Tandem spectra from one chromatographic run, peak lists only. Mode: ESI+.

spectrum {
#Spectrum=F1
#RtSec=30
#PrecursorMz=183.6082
mz	RelativeIntensity
82.0537	1.5
83.0611	8.7
86.0967	3.7
91.0528	11.2
93.0437	14.8
94.0458	1.8
95.0494	4.6
110.0721	100.0
111.0726	4.7
116.0697	2.0
119.0525	6.9
123.0471	3.2
136.0778	5.3
156.0799	2.9
}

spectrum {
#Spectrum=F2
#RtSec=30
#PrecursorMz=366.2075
mz	RelativeIntensity
110.0701	100.0
111.0720	6.4
138.0656	6.4
156.0761	14.1
166.0614	52.2
178.1355	32.7
190.1346	11.6
223.1583	24.8
234.1263	42.3
235.1216	35.7
236.1258	5.3
251.1542	35.8
252.1558	6.0
253.1360	13.4
}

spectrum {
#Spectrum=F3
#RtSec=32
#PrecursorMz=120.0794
mz	RelativeIntensity
77.0367	13.3
77.0769	1.1
78.0412	2.4
91.0523	49.4
92.0555	10.7
93.0570	2.1
95.0471	1.0
102.0454	10.8
103.0526	100.0
104.0568	17.1
105.0538	4.4
117.0537	1.4
118.0615	14.2
120.0785	13.7
}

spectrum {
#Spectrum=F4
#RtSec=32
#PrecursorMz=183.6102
mz	RelativeIntensity
83.0610	13.5
91.0585	9.2
93.0390	11.3
94.0439	3.1
95.0418	5.6
95.0599	3.4
97.0566	2.7
110.0713	100.0
111.0694	8.9
119.0479	6.7
120.0495	2.5
121.0446	2.4
123.0426	3.8
136.0745	9.1
}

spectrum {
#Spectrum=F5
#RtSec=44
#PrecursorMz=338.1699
mz	RelativeIntensity
84.0427	40.4
102.0546	33.9
112.0829	42.5
115.0922	25.9
130.0445	34.9
157.1052	34.9
181.0937	24.9
199.1026	34.0
227.1028	41.7
241.0763	33.3
241.1352	98.2
258.1577	100.0
269.1194	24.5
286.1515	92.8
}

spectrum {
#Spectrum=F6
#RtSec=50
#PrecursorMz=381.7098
mz	RelativeIntensity
84.0451	19.9
91.0559	22.6
110.0615	24.6
119.0527	30.0
120.0783	25.8
129.0797	16.2
129.1038	31.5
136.0717	100.0
156.0873	20.6
181.0781	18.3
215.1288	36.8
215.1585	31.7
239.1285	21.0
240.1422	22.5
}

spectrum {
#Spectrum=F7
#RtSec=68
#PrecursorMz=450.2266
mz	RelativeIntensity
136.0712	6.7
138.0534	14.0
164.0673	8.2
169.0549	7.8
225.1195	47.8
266.1125	9.0
304.1721	8.6
322.1765	100.0
323.1355	6.7
323.1831	17.5
405.2090	81.8
406.2190	33.2
433.2110	22.6
434.2068	7.0
}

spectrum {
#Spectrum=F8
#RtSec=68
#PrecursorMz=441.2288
mz	RelativeIntensity
116.0737	21.4
130.0554	9.1
147.0788	42.3
169.1377	92.8
170.1302	11.6
173.1096	10.4
173.1328	17.2
197.1324	57.0
198.1357	10.1
213.1246	11.5
227.1057	100.0
230.0988	13.4
244.1345	94.4
326.1781	25.2
}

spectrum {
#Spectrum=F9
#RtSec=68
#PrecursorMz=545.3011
mz	RelativeIntensity
119.0794	23.2
153.0998	5.9
186.0850	6.3
195.0726	16.9
199.1036	9.1
202.1205	5.8
213.0838	11.9
215.1364	100.0
216.1435	9.7
230.1096	69.8
231.1191	10.9
316.1818	19.7
331.1591	16.1
527.2798	6.4
}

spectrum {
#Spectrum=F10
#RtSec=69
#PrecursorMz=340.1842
mz	RelativeIntensity
110.0682	100.0
130.0486	19.3
147.0843	17.0
155.0900	53.1
244.1339	20.8
249.0956	33.8
260.1078	17.7
260.1288	16.6
266.1169	65.5
288.1034	48.2
288.1353	19.4
305.1410	28.4
306.1353	20.2
323.1486	43.1
}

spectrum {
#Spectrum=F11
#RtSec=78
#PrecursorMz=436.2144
mz	RelativeIntensity
138.0506	15.9
169.0589	6.7
171.0764	4.7
211.1063	39.5
262.1508	5.8
266.1171	9.3
290.1469	8.2
308.1558	69.0
309.1586	19.2
391.1966	89.2
392.1925	13.9
419.1879	13.3
420.1852	8.7
436.2189	100.0
}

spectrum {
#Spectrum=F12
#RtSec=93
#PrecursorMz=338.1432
mz	RelativeIntensity
102.0523	24.8
130.0485	52.5
148.0599	19.1
155.0838	12.6
157.0932	12.8
171.0717	13.3
181.0585	45.6
187.1041	16.8
199.0703	100.0
200.0709	13.6
217.0781	81.3
218.0838	16.1
227.0674	61.8
245.0723	53.8
}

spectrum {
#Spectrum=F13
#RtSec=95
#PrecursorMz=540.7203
mz	RelativeIntensity
102.0520	8.3
130.0488	10.8
147.0742	12.0
185.0568	9.1
201.1217	100.0
202.1295	10.6
229.1171	16.1
245.0750	18.0
262.0987	19.6
286.1391	10.1
300.1156	8.5
342.1630	10.1
375.1517	7.7
484.2042	9.9
}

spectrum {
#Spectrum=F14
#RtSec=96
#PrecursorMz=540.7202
mz	RelativeIntensity
102.0541	15.9
130.0510	15.9
147.0790	14.6
181.0704	10.3
199.0721	17.8
201.0979	12.8
201.1228	100.0
202.1256	14.5
217.0859	10.2
229.1174	18.9
245.0775	16.5
245.1078	13.0
256.0930	16.9
484.2062	13.3
}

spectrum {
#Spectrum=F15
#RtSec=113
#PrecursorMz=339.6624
mz	RelativeIntensity
130.0458	9.0
180.0793	10.1
189.0817	7.4
190.0613	28.2
193.0715	8.9
217.0731	28.0
218.0524	9.4
235.0818	100.0
236.0757	10.2
244.1287	10.6
294.1158	24.5
304.1057	48.7
305.1057	9.3
322.1218	11.4
}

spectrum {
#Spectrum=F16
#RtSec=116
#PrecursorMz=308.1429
mz	RelativeIntensity
84.0444	8.2
84.0777	12.5
129.0999	100.0
133.0334	11.6
149.1058	11.7
177.1025	16.9
179.1124	14.8
181.1006	11.8
195.1121	10.7
199.0761	8.7
205.0929	17.6
209.0915	18.1
222.1241	38.7
240.1345	31.0
}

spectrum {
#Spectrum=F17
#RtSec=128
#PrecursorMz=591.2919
mz	RelativeIntensity
110.0694	70.3
157.0925	24.9
185.0887	56.9
223.1528	100.0
224.1563	25.0
235.0924	45.4
251.1481	47.0
252.1502	24.4
332.1463	86.4
333.1489	25.5
361.1992	52.4
425.2181	24.7
522.2159	24.6
591.2905	57.1
}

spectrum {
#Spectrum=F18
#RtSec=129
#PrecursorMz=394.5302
mz	RelativeIntensity
110.0691	97.9
115.0494	13.7
129.0978	17.2
130.0477	29.1
138.1235	14.6
148.0569	24.3
178.1295	40.2
217.1177	17.2
223.1517	100.0
224.1567	19.0
240.1335	26.2
251.1465	42.2
361.1950	29.9
379.2113	23.2
}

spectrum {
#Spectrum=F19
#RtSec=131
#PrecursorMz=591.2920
mz	RelativeIntensity
110.0710	48.6
157.0945	30.4
178.1287	20.4
185.0914	27.7
223.1545	75.4
227.1021	25.5
235.0938	26.2
240.1331	20.8
251.1486	45.6
332.1463	100.0
344.1809	24.8
361.1997	20.5
424.7160	35.9
591.2865	71.0
}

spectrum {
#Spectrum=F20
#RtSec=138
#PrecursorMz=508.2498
mz	RelativeIntensity
110.0696	100.0
111.0730	6.3
138.0647	4.9
156.0742	6.5
181.1056	6.2
209.1019	14.6
227.1127	68.2
228.1158	7.9
391.2091	38.7
392.2107	8.1
419.2064	21.6
420.2107	5.4
437.2152	5.8
508.2554	51.2
}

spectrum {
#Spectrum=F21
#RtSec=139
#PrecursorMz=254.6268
mz	RelativeIntensity
83.0575	17.1
84.0454	8.2
93.0443	9.5
110.0700	100.0
110.1021	8.4
111.0682	8.7
132.0779	9.9
136.0730	8.5
143.1223	7.7
166.0600	13.5
181.1079	8.1
195.1202	9.0
227.1109	11.8
235.1259	9.1
}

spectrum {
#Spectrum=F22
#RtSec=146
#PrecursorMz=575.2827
mz	RelativeIntensity
120.0828	21.7
201.1233	15.5
217.0809	16.4
217.1287	54.2
218.1298	18.7
226.1144	43.4
229.1517	22.1
234.0979	16.5
245.1219	36.9
323.1713	17.5
331.1636	67.0
332.1588	16.1
428.2150	100.0
429.2130	32.0
}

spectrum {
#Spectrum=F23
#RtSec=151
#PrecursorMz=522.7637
mz	RelativeIntensity
86.0950	27.7
129.1005	56.1
131.1167	35.5
148.0585	28.4
157.0961	27.5
185.0902	37.0
235.0900	58.1
240.1333	47.5
242.1486	32.2
332.1423	100.0
373.1692	32.1
444.2394	25.8
472.2405	35.0
484.2065	24.7
}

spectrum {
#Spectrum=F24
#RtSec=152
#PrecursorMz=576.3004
mz	RelativeIntensity
110.0691	15.0
155.0906	18.2
217.1176	76.6
235.1167	35.6
259.1345	10.9
266.1239	35.0
314.1693	100.0
315.1649	14.5
331.1573	13.0
363.1750	32.4
419.7154	10.1
428.2139	20.5
500.2390	18.8
573.3120	13.3
}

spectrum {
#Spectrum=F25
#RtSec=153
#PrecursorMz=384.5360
mz	RelativeIntensity
101.0696	10.9
110.0695	100.0
155.0905	53.8
207.1214	21.3
217.1158	23.4
221.1027	10.2
235.1173	33.3
237.1258	16.3
249.0968	23.9
259.1333	28.9
266.1227	82.3
300.1438	10.3
345.1668	11.6
363.1774	28.2
}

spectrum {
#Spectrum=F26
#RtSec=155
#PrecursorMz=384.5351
mz	RelativeIntensity
84.0435	14.2
101.0690	13.7
110.0694	100.0
155.0905	44.3
207.1222	21.6
217.1169	19.7
235.1172	33.3
237.1236	14.8
249.0961	26.5
259.1333	31.3
266.1230	67.0
267.1261	9.8
345.1646	10.0
363.1800	25.4
}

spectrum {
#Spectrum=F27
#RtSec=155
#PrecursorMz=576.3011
mz	RelativeIntensity
110.0696	12.0
155.0905	17.6
217.1169	72.9
235.1172	33.8
249.0962	9.9
259.1340	11.7
266.1243	32.7
314.1693	100.0
315.1739	18.1
331.1584	13.5
363.1768	31.4
428.2135	14.1
500.2365	12.8
573.3119	14.6
}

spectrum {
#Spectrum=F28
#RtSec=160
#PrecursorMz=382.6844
mz	RelativeIntensity
110.0705	100.0
147.1125	14.9
155.0911	46.3
167.0803	19.9
181.0965	14.6
195.0759	18.3
207.1236	20.6
217.1259	25.3
235.1177	34.5
244.1627	46.3
249.0964	25.3
259.1313	37.7
266.1220	68.2
363.1773	33.0
}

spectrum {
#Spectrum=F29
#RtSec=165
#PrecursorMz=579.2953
mz	RelativeIntensity
209.0926	10.6
217.1162	100.0
218.1172	15.4
226.1161	10.2
235.1167	9.4
244.1269	6.0
266.1221	13.4
314.1681	24.9
315.1628	6.5
337.1492	6.9
354.1746	11.7
363.1718	6.6
469.2026	10.4
579.2936	12.7
}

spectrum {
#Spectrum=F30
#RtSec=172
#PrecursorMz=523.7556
mz	RelativeIntensity
110.0697	67.3
129.1004	37.7
133.0598	17.5
170.0417	24.4
201.1217	18.9
217.1172	100.0
227.1122	40.9
244.0923	27.3
245.1103	38.6
314.1681	29.9
348.1530	28.1
376.1498	34.0
394.1569	84.0
395.1622	18.6
}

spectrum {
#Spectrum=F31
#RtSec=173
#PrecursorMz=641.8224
mz	RelativeIntensity
110.0698	11.0
217.1163	61.1
235.1170	16.1
252.0788	11.0
266.1215	14.4
269.1037	30.0
302.1436	8.3
314.1708	100.0
315.1734	16.2
363.1790	20.9
380.1698	29.8
397.1630	26.9
471.2401	12.1
485.2369	9.2
}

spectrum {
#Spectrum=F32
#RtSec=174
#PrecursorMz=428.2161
mz	RelativeIntensity
110.0696	79.7
155.0891	25.8
166.0594	26.8
207.1227	28.6
217.1166	43.4
235.1171	43.3
252.0781	28.7
266.1248	44.2
269.1046	100.0
270.1093	19.2
302.1453	32.4
363.1789	31.5
380.1704	47.6
397.1641	66.9
}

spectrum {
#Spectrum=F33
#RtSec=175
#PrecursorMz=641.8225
mz	RelativeIntensity
110.0707	11.9
217.1157	78.8
235.1171	24.5
266.1223	10.9
269.1051	36.1
270.1060	9.7
314.1686	100.0
315.1750	17.1
345.1617	9.5
363.1751	27.5
380.1669	21.9
397.1647	27.4
485.2458	11.5
641.8248	11.6
}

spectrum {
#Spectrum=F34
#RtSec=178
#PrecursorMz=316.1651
mz	RelativeIntensity
112.0852	17.6
140.0783	5.2
141.0991	5.8
153.0661	5.1
157.1068	7.0
183.1208	20.4
195.0762	17.8
200.1491	42.2
201.1517	5.0
213.0875	23.4
227.1129	16.9
255.1068	15.3
272.1351	100.0
273.1387	9.4
}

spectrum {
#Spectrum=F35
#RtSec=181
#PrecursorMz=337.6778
mz	RelativeIntensity
115.0844	5.1
130.0484	50.0
136.0746	49.4
143.1165	54.7
144.1193	6.0
147.0755	67.5
148.0797	6.0
171.1100	7.4
227.0994	29.8
233.1260	70.7
234.1311	9.8
244.1258	100.0
245.1289	14.7
261.1193	16.9
}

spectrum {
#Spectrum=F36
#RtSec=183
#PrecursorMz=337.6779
mz	RelativeIntensity
84.0430	6.6
110.0699	17.1
130.0478	38.3
136.0733	31.6
143.1158	54.8
147.0744	56.3
171.1174	6.7
227.1002	27.6
233.1275	58.1
234.1279	12.9
244.1274	100.0
245.1281	14.6
261.1197	12.1
272.1345	9.9
}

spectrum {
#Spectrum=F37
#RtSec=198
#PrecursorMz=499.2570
mz	RelativeIntensity
110.0687	21.3
169.1329	9.4
191.0801	19.0
217.1163	89.2
218.1198	10.0
266.1225	16.0
314.1685	47.6
318.1535	11.2
346.1490	46.9
347.1537	9.3
363.1756	49.4
446.2142	36.1
474.2087	100.0
475.2092	24.9
}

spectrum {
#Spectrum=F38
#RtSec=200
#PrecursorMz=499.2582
mz	RelativeIntensity
110.0696	20.2
155.0914	12.3
191.0776	25.0
209.0883	9.3
217.1154	100.0
266.1233	17.2
314.1692	52.4
318.1515	12.0
346.1475	54.2
347.1542	11.0
363.1751	38.8
446.2101	33.7
474.2063	97.5
475.2101	26.0
}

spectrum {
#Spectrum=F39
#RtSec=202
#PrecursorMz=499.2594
mz	RelativeIntensity
110.0694	21.1
129.1017	16.6
155.0832	13.4
191.0807	28.2
199.1040	16.4
209.0920	13.8
217.1166	100.0
302.1610	13.5
314.1667	53.9
346.1445	43.9
363.1760	74.7
446.2130	47.3
474.2083	90.4
475.2157	26.2
}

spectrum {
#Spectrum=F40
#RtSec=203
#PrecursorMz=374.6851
mz	RelativeIntensity
120.0785	12.8
122.0584	9.1
129.0999	13.8
130.0834	16.0
147.1108	33.1
167.0797	79.0
168.0826	8.6
185.0902	46.1
217.1322	32.5
226.1525	16.5
233.0942	16.6
244.1636	100.0
245.1264	10.6
245.1655	13.7
}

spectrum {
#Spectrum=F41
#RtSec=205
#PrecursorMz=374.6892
mz	RelativeIntensity
120.0791	10.7
122.0574	11.9
129.1002	12.4
130.0832	16.7
147.1110	30.8
167.0798	84.6
168.0779	9.5
185.0905	45.1
217.1313	37.6
226.1534	14.5
233.0936	16.5
244.1636	100.0
245.1284	9.1
245.1674	14.8
}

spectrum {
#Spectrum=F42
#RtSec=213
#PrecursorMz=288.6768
mz	RelativeIntensity
95.0596	6.3
110.0692	100.0
111.0704	5.6
116.0700	16.8
138.0647	4.4
178.1319	68.8
179.1367	6.5
193.1312	2.4
206.1262	9.4
223.1530	53.7
224.1588	4.4
233.1414	2.8
251.1480	19.0
252.1490	3.6
}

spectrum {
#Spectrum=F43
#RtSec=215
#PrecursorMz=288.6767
mz	RelativeIntensity
93.0438	2.5
95.0580	4.5
110.0694	100.0
111.0717	6.6
116.0695	19.9
138.0634	4.0
178.1315	52.4
179.1361	5.9
193.1305	2.3
206.1271	5.7
223.1543	48.5
224.1561	4.7
251.1490	11.0
252.1485	2.6
}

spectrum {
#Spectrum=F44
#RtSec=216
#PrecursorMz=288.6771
mz	RelativeIntensity
93.0438	3.7
95.0589	4.6
110.0698	100.0
111.0722	4.3
116.0690	16.6
138.0668	4.1
178.1318	52.2
179.1332	5.0
181.1059	2.8
206.1271	4.1
223.1534	43.2
224.1554	6.0
233.1352	2.0
251.1490	15.7
}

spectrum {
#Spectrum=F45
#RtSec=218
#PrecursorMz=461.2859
mz	RelativeIntensity
110.0696	32.2
157.0950	18.6
178.1312	23.4
205.1022	10.9
217.1309	9.9
223.1553	69.3
229.1530	100.0
230.1549	16.0
251.1498	30.5
263.1382	52.3
264.1374	11.1
284.1223	10.2
360.1916	25.2
361.1974	15.2
}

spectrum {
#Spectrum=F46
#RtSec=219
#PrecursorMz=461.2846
mz	RelativeIntensity
110.0702	66.9
157.0949	31.0
169.1306	22.9
178.1326	32.0
183.1459	22.6
223.1506	58.0
229.1522	93.5
230.1571	19.0
251.1508	38.5
263.1362	100.0
264.1416	27.8
348.1825	19.5
360.1964	60.3
361.1955	28.4
}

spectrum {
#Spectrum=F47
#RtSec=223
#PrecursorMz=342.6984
mz	RelativeIntensity
86.0928	14.7
102.0538	6.4
120.0784	5.3
133.0578	5.6
170.1159	10.2
183.1478	7.7
197.1275	9.1
213.0869	32.7
215.1376	100.0
216.1425	14.4
230.1108	10.9
231.1156	6.8
243.1332	73.5
244.1358	11.0
}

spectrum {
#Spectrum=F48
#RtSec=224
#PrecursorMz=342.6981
mz	RelativeIntensity
86.0933	11.9
133.0568	9.1
140.1407	9.1
152.1090	6.5
183.1476	12.6
197.1258	9.9
213.0852	21.4
215.1357	100.0
216.1378	12.4
217.1315	12.1
229.1544	7.8
230.1181	12.7
243.1329	77.4
244.1371	9.6
}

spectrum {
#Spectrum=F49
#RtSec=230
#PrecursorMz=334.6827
mz	RelativeIntensity
86.0960	13.5
125.0698	18.1
141.1006	19.3
156.1003	45.5
167.0801	52.7
183.1470	8.7
184.1050	26.7
195.0755	23.2
201.1218	100.0
202.1257	10.8
212.1017	36.6
229.1526	34.4
239.1380	19.6
309.1426	19.0
}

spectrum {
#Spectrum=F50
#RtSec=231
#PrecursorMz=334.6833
mz	RelativeIntensity
86.0953	11.3
125.0701	11.5
141.1011	20.4
156.0995	44.3
167.0804	51.3
183.1469	9.0
184.1055	21.6
195.0733	17.9
201.1215	100.0
202.1245	14.6
212.1009	39.2
229.1521	33.5
239.1372	16.5
309.1421	18.8
}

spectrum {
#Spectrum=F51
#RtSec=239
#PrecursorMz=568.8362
mz	RelativeIntensity
129.0996	5.1
133.0585	4.2
198.1218	6.3
213.0850	15.5
226.1167	32.2
227.1192	3.7
230.1121	100.0
231.1149	11.2
243.1354	4.6
339.2007	19.3
340.2033	3.7
468.2447	28.3
469.2474	7.1
553.3325	4.1
}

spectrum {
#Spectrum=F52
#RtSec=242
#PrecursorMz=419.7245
mz	RelativeIntensity
127.0848	17.6
133.0576	13.0
155.0788	96.2
183.1471	60.6
213.0846	36.0
217.1310	79.2
218.1338	15.1
230.1113	100.0
240.1671	30.2
245.1248	45.1
252.1321	26.3
337.2190	50.8
365.2161	16.9
399.2012	28.7
}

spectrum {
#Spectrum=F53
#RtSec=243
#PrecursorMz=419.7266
mz	RelativeIntensity
120.0794	10.8
127.0858	27.8
155.0798	100.0
156.0833	10.0
183.1458	66.6
213.0836	44.4
217.1302	64.1
230.1103	90.4
240.1709	26.6
245.1252	37.0
252.1320	31.7
337.2191	48.9
365.2137	19.2
399.1993	22.3
}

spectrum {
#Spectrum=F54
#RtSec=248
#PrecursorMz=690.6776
mz	RelativeIntensity
120.0784	22.1
195.1110	19.9
226.1140	21.5
269.1049	26.3
278.1449	19.1
323.1700	18.3
331.1599	44.2
380.1704	20.9
395.2274	19.3
397.1637	25.9
428.2123	100.0
429.2147	20.4
485.2419	15.3
682.3497	15.4
}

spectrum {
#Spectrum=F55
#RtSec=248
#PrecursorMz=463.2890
mz	RelativeIntensity
86.0940	9.7
115.0848	6.8
118.0841	7.3
129.0983	24.7
183.1490	10.0
198.1214	13.6
226.1179	100.0
227.1181	12.3
228.1669	7.0
231.1673	10.9
243.1343	8.0
339.2000	41.7
340.2070	7.4
453.2892	8.1
}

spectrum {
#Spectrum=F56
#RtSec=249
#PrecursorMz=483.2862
mz	RelativeIntensity
155.0793	15.8
169.1316	12.2
183.1454	56.5
211.1406	50.6
215.1379	100.0
216.1372	12.8
294.1749	13.6
302.1394	12.8
308.1932	22.5
312.1929	19.4
391.2398	12.9
409.2390	12.3
426.2772	15.3
440.2349	12.5
}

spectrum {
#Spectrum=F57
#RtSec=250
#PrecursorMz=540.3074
mz	RelativeIntensity
141.1007	13.0
155.1163	18.4
183.1099	14.1
183.1473	13.9
195.1105	9.9
200.1380	68.8
201.1391	9.2
211.1436	16.6
215.1368	100.0
216.1408	14.1
308.1952	18.2
391.2334	10.7
409.2453	15.9
537.3013	11.5
}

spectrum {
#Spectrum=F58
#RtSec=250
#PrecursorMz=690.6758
mz	RelativeIntensity
120.0793	28.3
226.1156	31.7
269.1055	32.5
278.1481	25.6
296.1586	21.0
331.1609	45.1
363.1741	22.2
380.1719	24.1
395.2304	18.8
397.1627	31.0
428.2136	100.0
429.2156	26.4
673.3418	27.5
682.8469	21.2
}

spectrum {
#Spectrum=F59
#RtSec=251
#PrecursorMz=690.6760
mz	RelativeIntensity
120.0824	25.2
226.1203	22.5
235.1170	27.2
269.1046	30.2
278.1440	25.1
296.1605	24.5
331.1594	55.1
380.1765	26.1
395.2238	26.4
397.1622	22.4
428.2140	100.0
429.2087	32.8
673.3378	34.8
682.3500	30.6
}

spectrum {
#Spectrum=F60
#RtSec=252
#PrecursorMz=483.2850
mz	RelativeIntensity
126.0541	7.8
167.1177	12.5
183.1462	40.8
211.1395	30.3
212.0994	7.9
215.1369	100.0
216.1397	12.4
230.1091	8.6
294.1750	9.9
296.1149	7.3
308.1975	21.3
312.1822	9.7
409.2263	12.0
426.2666	11.1
}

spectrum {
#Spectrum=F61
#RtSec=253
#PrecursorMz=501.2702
mz	RelativeIntensity
127.0849	17.4
136.0735	66.6
155.0811	18.7
169.1325	46.2
170.1344	9.9
181.0951	35.9
197.1263	25.6
215.1369	100.0
216.1409	10.8
230.1119	11.0
258.1069	16.0
272.1593	16.7
292.1306	33.7
421.1692	12.5
}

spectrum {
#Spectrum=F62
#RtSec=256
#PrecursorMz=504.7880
mz	RelativeIntensity
101.0670	10.7
136.0728	9.6
169.1301	13.0
197.1248	21.0
198.1206	17.5
213.0860	18.0
215.1365	13.9
226.1162	68.4
230.1105	100.0
243.1333	13.3
325.1824	19.7
339.1989	39.2
438.2670	17.5
468.2405	35.7
}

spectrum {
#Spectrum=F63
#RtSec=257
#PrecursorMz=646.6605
mz	RelativeIntensity
120.0790	35.0
195.1122	35.9
226.1185	35.8
266.1256	43.8
278.1466	47.0
296.1596	31.3
331.1601	58.9
363.1799	36.2
395.2285	32.6
419.7186	35.7
428.2121	100.0
429.2188	30.6
616.8273	38.4
628.2944	27.1
}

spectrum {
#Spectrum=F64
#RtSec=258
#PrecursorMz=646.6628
mz	RelativeIntensity
120.0785	32.8
195.1084	32.4
226.1180	36.9
266.1252	45.4
278.1478	34.1
296.1612	30.1
323.1705	30.3
331.1597	49.5
363.1747	43.5
419.7149	33.9
428.2124	100.0
558.2828	28.0
616.8289	30.6
628.2862	29.1
}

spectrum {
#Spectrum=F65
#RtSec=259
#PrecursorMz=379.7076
mz	RelativeIntensity
118.0836	10.6
120.0765	19.7
143.1160	17.9
169.0929	15.3
169.1301	13.7
171.1119	12.2
183.1115	18.0
199.1075	29.2
217.1310	100.0
227.1026	28.6
229.1149	24.0
245.1252	39.5
268.1629	21.6
344.1787	12.5
}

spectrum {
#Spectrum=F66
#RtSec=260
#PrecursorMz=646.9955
mz	RelativeIntensity
120.0805	59.2
226.1182	55.5
229.1537	51.3
230.1127	32.4
235.1186	36.9
266.1251	54.4
331.1624	42.9
344.1806	41.6
363.1775	34.5
419.7185	37.3
428.2131	91.2
429.2229	37.1
644.3064	100.0
645.3022	47.3
}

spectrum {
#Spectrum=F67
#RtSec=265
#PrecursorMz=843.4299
mz	RelativeIntensity
169.1306	0.8
215.1373	1.1
344.1794	1.0
409.2066	0.6
437.1963	1.0
438.2017	0.7
504.2772	0.6
550.2833	0.6
603.3438	3.9
604.3470	1.4
744.3513	3.7
745.3564	1.8
841.4434	0.8
843.4178	100.0
}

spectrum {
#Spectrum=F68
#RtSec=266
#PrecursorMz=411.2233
mz	RelativeIntensity
102.0507	6.9
127.0834	15.8
155.0777	14.1
167.0796	15.6
169.1325	100.0
170.1279	7.0
195.0735	27.9
197.1307	31.2
213.0831	12.6
215.1364	37.6
272.1588	13.3
338.1342	22.0
367.2087	7.7
367.2354	14.3
}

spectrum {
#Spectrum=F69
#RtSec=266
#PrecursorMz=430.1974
mz	RelativeIntensity
167.0856	21.3
241.0824	12.9
244.1273	23.5
261.1313	14.6
287.1607	19.5
310.1584	43.1
316.1440	19.6
330.1367	12.3
380.6618	100.0
381.1639	41.7
381.6546	12.2
407.1851	15.1
423.2020	17.7
430.2001	36.3
}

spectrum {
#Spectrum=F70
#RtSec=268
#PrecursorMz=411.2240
mz	RelativeIntensity
84.0421	10.8
127.0861	14.5
155.0805	16.3
167.0822	11.6
169.1315	100.0
195.0749	14.8
197.1263	22.1
213.0897	9.4
215.1366	54.2
270.1752	12.6
272.1574	11.5
338.1335	23.3
367.2286	23.0
409.2143	10.9
}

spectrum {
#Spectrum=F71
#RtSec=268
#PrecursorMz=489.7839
mz	RelativeIntensity
116.0684	23.1
134.0710	11.2
173.1281	37.7
198.1185	9.7
226.1172	64.5
229.1526	100.0
243.1125	8.9
247.1593	8.2
326.2043	41.9
327.2099	18.5
340.1595	73.0
341.1606	9.1
425.2497	15.1
453.2452	25.8
}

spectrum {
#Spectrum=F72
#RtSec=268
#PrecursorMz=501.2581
mz	RelativeIntensity
133.0588	19.9
136.0747	16.4
155.0777	49.6
183.1478	45.1
213.0854	34.8
217.1319	18.7
230.1109	100.0
233.1265	20.5
245.1273	21.3
252.1310	16.3
261.1211	24.8
301.1889	18.3
337.2227	45.7
365.2170	20.0
}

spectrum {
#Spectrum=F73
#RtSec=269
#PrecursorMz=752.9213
mz	RelativeIntensity
173.1282	11.4
215.1383	100.0
226.1174	26.4
316.1865	14.1
340.1606	38.7
425.2516	11.3
453.2443	35.4
454.2484	11.7
537.2993	11.6
540.2814	10.9
620.3497	11.5
635.3544	12.2
638.3538	22.4
653.3674	22.5
}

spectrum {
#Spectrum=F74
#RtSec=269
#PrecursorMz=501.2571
mz	RelativeIntensity
155.0820	35.1
173.1280	19.1
183.1484	28.8
213.0852	20.6
215.1370	23.8
217.1318	18.1
226.1173	17.6
230.1125	100.0
240.1685	16.3
245.1279	20.3
252.1320	16.6
261.1235	18.8
337.2197	39.4
365.2195	16.8
}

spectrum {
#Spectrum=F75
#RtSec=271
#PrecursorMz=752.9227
mz	RelativeIntensity
215.1364	100.0
216.1389	12.1
226.1171	24.4
230.1112	8.6
316.1850	12.5
340.1588	41.3
425.2496	10.4
453.2433	37.2
454.2471	9.3
620.3372	8.4
635.3495	10.9
638.3519	21.8
653.3625	22.5
654.3655	8.5
}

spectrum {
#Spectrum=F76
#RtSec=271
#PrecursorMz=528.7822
mz	RelativeIntensity
127.0844	27.9
132.0995	7.0
155.0787	36.6
169.0944	6.5
173.1233	5.4
183.1476	5.2
186.1207	21.7
219.1305	7.5
229.1521	100.0
230.1556	9.0
284.1226	38.9
285.1239	7.8
369.2112	6.4
397.2041	16.7
}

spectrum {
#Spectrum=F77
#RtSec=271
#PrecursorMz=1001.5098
mz	RelativeIntensity
155.0818	3.0
183.1486	2.8
230.1130	7.7
337.2227	7.3
365.2199	12.4
512.2819	3.1
594.3240	25.6
595.3315	7.3
742.4014	2.8
744.3903	3.7
772.4057	9.1
773.4074	4.5
984.4777	4.3
1001.5143	100.0
}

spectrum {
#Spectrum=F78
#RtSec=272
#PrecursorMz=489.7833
mz	RelativeIntensity
116.0689	27.6
134.0698	42.6
173.1259	47.8
183.1490	25.3
217.1310	11.5
226.1179	71.6
229.1542	100.0
243.1063	27.4
247.1512	23.0
275.1506	17.9
326.2093	63.0
340.1604	77.5
341.1577	15.2
453.2491	29.8
}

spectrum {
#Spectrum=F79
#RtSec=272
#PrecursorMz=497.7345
mz	RelativeIntensity
116.0685	100.0
136.0734	57.8
183.1440	14.2
185.0520	25.3
226.0813	18.5
230.0751	37.5
230.1096	16.1
231.1116	15.6
233.1246	41.5
244.0884	21.2
247.0994	33.0
358.1302	37.8
359.1265	18.3
443.1511	21.5
}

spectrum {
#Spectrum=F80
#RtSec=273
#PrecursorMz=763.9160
mz	RelativeIntensity
173.1266	19.4
198.1210	9.1
215.1383	100.0
216.1419	12.5
226.1160	23.7
227.1161	10.4
229.1505	14.0
316.1893	10.6
340.1603	26.9
357.2110	16.2
453.2457	15.4
663.8506	24.1
664.3651	17.3
664.8665	12.9
}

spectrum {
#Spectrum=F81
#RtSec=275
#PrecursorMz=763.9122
mz	RelativeIntensity
173.1304	17.4
198.1252	18.6
215.1394	100.0
216.1439	14.6
226.1173	39.8
316.1883	22.7
340.1585	45.2
357.2133	25.0
453.2491	21.4
638.3538	14.9
653.3611	20.5
663.8602	38.4
664.3495	39.5
664.8616	14.9
}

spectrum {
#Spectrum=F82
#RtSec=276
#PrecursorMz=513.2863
mz	RelativeIntensity
120.0778	16.1
171.1463	16.6
195.1118	15.0
209.0887	10.2
217.1314	23.3
245.1135	100.0
246.1189	12.6
342.1792	41.5
343.1844	9.9
358.2076	12.4
427.2709	19.3
455.2638	37.9
456.2646	9.6
472.2898	24.0
}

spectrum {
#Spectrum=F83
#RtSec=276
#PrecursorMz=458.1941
mz	RelativeIntensity
84.0786	7.5
86.0932	5.3
110.0699	14.9
120.0807	4.5
127.0849	4.3
154.0470	10.1
183.1469	5.0
202.0478	7.8
229.1532	100.0
230.1540	17.4
249.1154	4.5
302.1531	4.2
312.1516	4.8
341.2448	4.4
}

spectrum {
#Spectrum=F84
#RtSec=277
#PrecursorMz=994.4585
mz	RelativeIntensity
233.1284	32.1
261.1230	71.6
358.1349	18.6
359.1207	28.9
376.1822	100.0
377.1790	17.6
489.2706	30.6
505.1998	27.6
506.1899	37.9
618.2872	57.9
619.2773	64.2
620.2836	22.3
879.3868	23.4
994.4678	49.7
}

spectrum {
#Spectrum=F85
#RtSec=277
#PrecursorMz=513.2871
mz	RelativeIntensity
120.0792	23.5
171.1475	27.1
195.1116	17.5
209.0905	8.5
217.1318	31.1
245.1127	100.0
246.1170	12.7
342.1798	40.9
343.1816	8.7
358.2108	12.8
427.2679	20.3
455.2635	35.1
456.2673	10.4
472.2899	16.3
}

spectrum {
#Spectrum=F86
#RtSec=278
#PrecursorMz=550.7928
mz	RelativeIntensity
136.0741	30.8
155.0799	23.8
183.1467	32.4
213.0856	16.7
217.1319	23.0
230.1115	100.0
235.1416	19.1
240.1667	11.2
245.1253	16.5
252.1326	18.0
263.1376	11.1
337.2214	43.3
365.2163	19.1
399.2003	12.6
}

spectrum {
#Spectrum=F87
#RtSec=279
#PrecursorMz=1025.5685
mz	RelativeIntensity
245.1141	6.4
342.1821	9.6
373.1710	5.6
455.2660	10.5
583.3264	37.4
584.3231	10.6
653.4037	8.4
781.4596	45.1
782.4639	18.4
783.4686	5.2
827.4299	100.0
828.4344	42.3
829.4349	12.1
1025.5669	60.2
}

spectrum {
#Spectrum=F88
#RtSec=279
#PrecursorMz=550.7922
mz	RelativeIntensity
136.0741	27.5
155.0808	26.6
183.1475	24.7
213.0850	20.3
217.1321	20.1
230.1114	100.0
231.1143	12.3
235.1420	21.9
245.1267	16.6
252.1332	15.4
263.1360	10.7
337.2215	40.8
338.2254	9.1
365.2156	21.5
}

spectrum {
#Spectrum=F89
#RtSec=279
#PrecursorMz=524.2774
mz	RelativeIntensity
120.0772	21.8
169.1309	22.1
171.1471	63.2
199.1411	23.8
217.1311	25.2
229.1519	93.7
245.1111	91.8
342.1783	32.3
376.6809	36.6
377.1833	21.6
425.2089	100.0
425.7108	27.6
455.2614	25.0
508.2351	26.3
}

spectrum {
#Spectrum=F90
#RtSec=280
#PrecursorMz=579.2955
mz	RelativeIntensity
132.1016	9.4
167.0787	8.5
169.0966	8.4
183.1448	8.7
185.0847	12.4
212.1018	13.5
229.1529	100.0
230.1538	11.3
235.1080	10.7
256.1315	13.9
309.1407	20.6
314.1488	9.4
419.1909	12.3
534.2224	17.0
}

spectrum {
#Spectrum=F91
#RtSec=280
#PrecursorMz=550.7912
mz	RelativeIntensity
136.0738	28.1
155.0792	30.3
183.1475	29.6
213.0865	18.9
217.1323	25.8
230.1120	100.0
231.1142	12.9
235.1424	22.1
245.1275	17.1
252.1331	17.7
263.1377	13.5
337.2218	41.4
338.2241	10.9
365.2176	25.1
}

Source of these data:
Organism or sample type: Staphylococcus aureus
Acquired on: impact
Study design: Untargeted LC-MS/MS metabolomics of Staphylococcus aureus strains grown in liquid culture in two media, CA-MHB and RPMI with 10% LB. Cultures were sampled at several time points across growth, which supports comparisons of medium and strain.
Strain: D592
Time: 3.00 h
Method: positive polarity, MS2
Medium: RPMI + 10% LB
Data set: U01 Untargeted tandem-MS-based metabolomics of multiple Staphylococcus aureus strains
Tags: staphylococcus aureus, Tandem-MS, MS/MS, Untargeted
